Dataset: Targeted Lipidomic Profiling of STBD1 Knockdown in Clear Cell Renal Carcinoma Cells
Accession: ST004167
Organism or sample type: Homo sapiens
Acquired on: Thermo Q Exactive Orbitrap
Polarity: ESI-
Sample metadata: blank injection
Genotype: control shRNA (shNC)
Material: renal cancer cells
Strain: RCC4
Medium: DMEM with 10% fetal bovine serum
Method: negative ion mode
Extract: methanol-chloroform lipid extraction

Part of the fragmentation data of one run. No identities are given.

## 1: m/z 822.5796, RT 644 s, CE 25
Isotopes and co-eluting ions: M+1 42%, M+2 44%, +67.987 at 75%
281.2487 100
283.2646 36
772.5850 29
508.3421 7
358.2825 5
359.2869 4
357.2791 4
255.2337 4
309.2796 3
577.7037 3
713.8333 3
184.0932 3
588.9125 3
502.6986 2
361.9401 2
652.3027 2
117.8822 2

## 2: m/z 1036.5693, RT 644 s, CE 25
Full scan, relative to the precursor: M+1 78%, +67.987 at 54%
112.9844 100
180.9727 10
248.9609 6
485.9712 2

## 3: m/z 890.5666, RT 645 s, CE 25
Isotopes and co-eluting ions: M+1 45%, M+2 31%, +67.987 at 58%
102.9555 100
96.9581 4
494.7113 4
772.5794 4
438.3751 4
522.1174 4
351.0373 3
123.1454 3
193.8055 3
76.0553 3

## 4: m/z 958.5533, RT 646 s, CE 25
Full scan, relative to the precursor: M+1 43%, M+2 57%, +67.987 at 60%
102.9555 100
112.9841 20
170.9439 11
508.3380 6
348.3878 5
230.0350 5

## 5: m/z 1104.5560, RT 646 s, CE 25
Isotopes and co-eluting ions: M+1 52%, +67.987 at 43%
112.9844 100
248.9606 20
180.9722 15
646.2444 3
497.9313 3

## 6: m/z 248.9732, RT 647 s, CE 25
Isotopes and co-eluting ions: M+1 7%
248.9731 100
112.9843 1

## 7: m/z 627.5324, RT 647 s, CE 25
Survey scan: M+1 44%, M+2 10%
97.4784 100
75.2586 21
97.8579 20
182.3002 20
79.6206 20
289.8146 20
315.8867 18
181.3207 17

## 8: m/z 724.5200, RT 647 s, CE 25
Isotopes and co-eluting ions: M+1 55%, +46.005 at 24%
158.9743 100
115.9193 96
100.9319 34
155.8863 19
370.3242 18
610.8416 18
554.0541 17
160.9137 17
538.3292 16

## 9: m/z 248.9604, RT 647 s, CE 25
112.9844 100

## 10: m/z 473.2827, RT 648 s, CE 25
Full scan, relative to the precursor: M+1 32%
473.2827 100
97.4801 6
233.3358 6
222.9458 6
98.6526 5
124.4399 5

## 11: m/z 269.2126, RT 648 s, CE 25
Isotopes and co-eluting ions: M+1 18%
269.2122 100
244.8356 7

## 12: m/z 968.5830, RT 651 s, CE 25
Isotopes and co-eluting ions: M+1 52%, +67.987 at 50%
112.9843 100
180.9721 4
386.2918 3
943.0831 3
381.1127 2
230.8536 2

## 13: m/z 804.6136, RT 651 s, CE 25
281.2486 100
744.5697 34
255.2334 30
267.2327 11
295.2641 10
283.2646 8
580.6070 7
580.6949 6
281.2794 4
707.6789 4
746.5565 4
566.0398 4
91.0941 3
736.9719 3
456.2179 3

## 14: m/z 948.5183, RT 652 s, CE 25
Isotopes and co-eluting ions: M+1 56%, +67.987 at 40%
281.2485 100
744.5562 72
112.9843 46
283.2656 25
812.5412 14
480.3087 5
583.5654 4
466.4394 3

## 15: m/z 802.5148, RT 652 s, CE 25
281.2487 100
283.2641 27
802.5117 25
744.5524 24
355.2634 13
594.5729 11
756.6240 10
101.0227 6
89.0226 5
281.2802 5
113.0232 4
323.0649 4
255.2361 3
593.5640 3
172.8098 3
650.1707 3
196.0383 3
159.0238 3
281.2245 2

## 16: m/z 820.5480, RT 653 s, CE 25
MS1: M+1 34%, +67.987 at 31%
305.2489 100
752.5579 34
283.2646 19
357.2797 17
269.2486 12
303.2325 9
333.2802 8
464.3147 5
361.3995 5
685.8200 5
485.3204 4
378.0195 4
226.7481 4
151.9982 3

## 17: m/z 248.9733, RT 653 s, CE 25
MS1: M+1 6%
248.9731 100
112.9844 1

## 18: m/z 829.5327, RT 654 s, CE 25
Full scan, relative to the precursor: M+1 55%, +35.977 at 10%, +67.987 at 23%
281.2487 100
829.5322 33
283.2651 28
744.5542 19
769.6207 15
282.2514 10
602.1685 6
582.3107 5
382.1859 5
117.8771 5
139.0444 5
140.0234 4

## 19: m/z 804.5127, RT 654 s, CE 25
281.2489 100
744.5722 25
283.2643 20
255.2317 19
804.5038 17
282.2516 9
267.2323 8
580.4088 6
281.2802 6
355.2646 6
295.2643 6
746.5566 5
580.4962 5
480.3079 4
319.0784 3
282.2811 3
373.3981 3

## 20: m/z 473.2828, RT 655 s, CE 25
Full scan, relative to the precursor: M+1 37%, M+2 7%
473.2820 100
230.2656 6
136.0616 4
362.1755 3

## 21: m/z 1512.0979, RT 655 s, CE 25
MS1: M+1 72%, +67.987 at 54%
281.2485 100
283.2637 26
744.5583 24
97.4758 9
480.3101 5
281.2799 4
276.6049 3
1183.8489 3
1111.7935 3
892.2316 3
230.3493 3
281.2238 3
184.1610 3
422.0952 2
103.9724 2
114.6227 2
75.9047 2

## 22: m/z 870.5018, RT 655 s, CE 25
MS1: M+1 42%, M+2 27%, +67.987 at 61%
281.2488 100
802.5109 78
744.5546 55
283.2650 43
102.9555 38
432.8795 10
112.9838 8
540.8243 7
115.9128 7

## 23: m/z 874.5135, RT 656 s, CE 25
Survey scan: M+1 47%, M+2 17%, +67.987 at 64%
874.5116 100
281.2484 40
112.9840 35
564.2619 25
297.9997 20
411.2081 17
283.2649 17
562.2469 13
581.0221 9
501.8971 9
394.3072 8
275.7318 8
82.0410 7

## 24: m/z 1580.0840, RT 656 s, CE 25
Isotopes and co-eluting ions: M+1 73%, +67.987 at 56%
281.2485 100
744.5552 52
97.4775 50
283.2644 24
361.7415 10
356.2584 9
105.8147 8
80.8077 7
93.1584 7
130.7388 7

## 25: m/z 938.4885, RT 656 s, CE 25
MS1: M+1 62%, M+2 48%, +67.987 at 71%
102.9557 100
281.2482 96
744.5526 51
802.5146 42
580.6621 36
283.2640 31
580.5810 25
580.7441 22
89.9642 17
916.9993 16
80.0709 16
150.8074 16
897.9692 15
519.0885 15

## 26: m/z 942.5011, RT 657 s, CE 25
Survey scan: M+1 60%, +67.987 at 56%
874.5106 100
174.9556 49
112.9839 26
564.2587 22
562.2487 18
298.0009 14
455.6903 11
283.2653 11
279.9921 10

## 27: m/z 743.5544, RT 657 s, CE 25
281.2472 100
274.6413 53
441.5678 52
339.7332 50
174.2654 50
80.6599 49
129.5393 48
81.0174 44
75.6039 39

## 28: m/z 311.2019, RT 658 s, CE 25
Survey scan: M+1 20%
311.2000 100
174.9550 29
149.0960 20
131.8488 5
87.8636 4

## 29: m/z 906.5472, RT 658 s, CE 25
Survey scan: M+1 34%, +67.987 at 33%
281.2489 100
770.5720 61
309.2797 40
860.5214 21
580.6855 17
318.7074 13
901.8091 12
81.9076 11
853.0784 11

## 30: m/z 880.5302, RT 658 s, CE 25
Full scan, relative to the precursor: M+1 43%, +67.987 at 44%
281.2487 100
744.5551 53
283.2643 29
112.9842 8
812.5451 7
480.3124 6

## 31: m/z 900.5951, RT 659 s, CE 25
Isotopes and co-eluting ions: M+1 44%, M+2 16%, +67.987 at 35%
112.9844 100
281.2480 6
635.6840 5
262.7439 5
84.0349 4
95.9760 4
80.0381 3
178.0492 3
240.9361 3

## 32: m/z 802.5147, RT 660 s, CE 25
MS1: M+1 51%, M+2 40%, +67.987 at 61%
281.2486 100
744.5567 28
283.2643 28
802.5164 26
355.2654 8
480.3128 6
230.1148 6
339.2077 4
488.7106 4
610.8297 4
158.8618 4
486.5291 4
127.0990 4

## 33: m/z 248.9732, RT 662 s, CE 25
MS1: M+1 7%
248.9732 100
112.9843 1

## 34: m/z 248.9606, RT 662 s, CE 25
112.9843 100

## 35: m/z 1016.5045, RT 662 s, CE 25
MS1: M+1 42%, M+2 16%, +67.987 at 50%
112.9846 100
281.2489 99
744.5533 66
283.2656 32
812.5399 26
419.0748 17
347.8403 17
333.3975 17
304.9337 16
174.1613 16
102.9556 15

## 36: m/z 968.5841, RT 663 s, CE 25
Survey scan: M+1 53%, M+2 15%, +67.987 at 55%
112.9844 100
178.2057 8
118.9556 7
411.5071 7
153.9447 6

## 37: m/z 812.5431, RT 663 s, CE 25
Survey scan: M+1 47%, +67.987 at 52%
281.2487 100
744.5559 35
283.2641 28
480.3085 6
196.0379 3
140.0108 2

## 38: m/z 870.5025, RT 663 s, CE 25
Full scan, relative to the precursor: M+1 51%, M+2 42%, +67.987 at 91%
281.2486 100
802.5123 77
744.5531 45
283.2645 35
538.4650 26
634.7815 26
102.9548 25
209.2631 25
367.3545 24
299.8277 23
657.9666 22
702.2954 22
282.7551 21
465.3625 21
278.9828 21
84.9887 18

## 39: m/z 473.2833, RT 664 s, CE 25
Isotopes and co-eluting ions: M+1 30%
473.2824 100
134.8739 4
369.2979 4
95.9270 4

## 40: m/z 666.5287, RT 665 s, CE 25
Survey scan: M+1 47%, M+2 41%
97.4770 100
231.1527 40
189.5517 39
192.3778 36
79.8439 34
88.9027 34
86.2481 31

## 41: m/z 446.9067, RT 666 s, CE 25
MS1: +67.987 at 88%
174.9553 100
242.9428 38
97.4785 29
136.9787 13
145.7312 10
83.2906 9

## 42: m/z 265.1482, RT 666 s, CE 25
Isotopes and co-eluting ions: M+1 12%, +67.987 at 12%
265.1479 100
219.8443 12
96.9586 11
98.0447 8

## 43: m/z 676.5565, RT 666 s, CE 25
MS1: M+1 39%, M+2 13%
288.2925 100
643.7020 59
219.2138 54
304.7885 50
279.2790 44
463.5297 44

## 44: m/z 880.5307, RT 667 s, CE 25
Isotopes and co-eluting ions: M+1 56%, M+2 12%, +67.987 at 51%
281.2488 100
744.5548 52
283.2655 33
112.9842 12
542.9055 7
108.0144 7
826.6956 7

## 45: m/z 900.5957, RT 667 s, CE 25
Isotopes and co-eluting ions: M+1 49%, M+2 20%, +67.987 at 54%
112.9844 100
344.6765 5
281.2496 5
336.0014 4

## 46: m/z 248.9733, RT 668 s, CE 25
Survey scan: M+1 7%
248.9732 100
112.9844 2

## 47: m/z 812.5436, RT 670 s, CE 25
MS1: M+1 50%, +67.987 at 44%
281.2487 100
283.2639 37
744.5552 37
281.2191 8
352.8436 5
480.3090 5
245.1555 4
425.4777 4
84.9499 3

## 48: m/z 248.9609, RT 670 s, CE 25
112.9844 100

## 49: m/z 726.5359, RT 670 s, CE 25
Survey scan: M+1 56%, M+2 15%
115.9194 100
158.9746 99
100.9319 39
281.2491 23
279.2327 16
98.9370 11
368.2379 10
102.0061 9
84.8841 9

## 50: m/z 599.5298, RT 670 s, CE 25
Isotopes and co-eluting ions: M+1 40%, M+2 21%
97.4775 100
503.8604 59
201.1176 48

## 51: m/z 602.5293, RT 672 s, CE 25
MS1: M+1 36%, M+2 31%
97.4761 100
97.4823 51
95.5684 28
222.0460 27
90.5694 27
121.6417 26
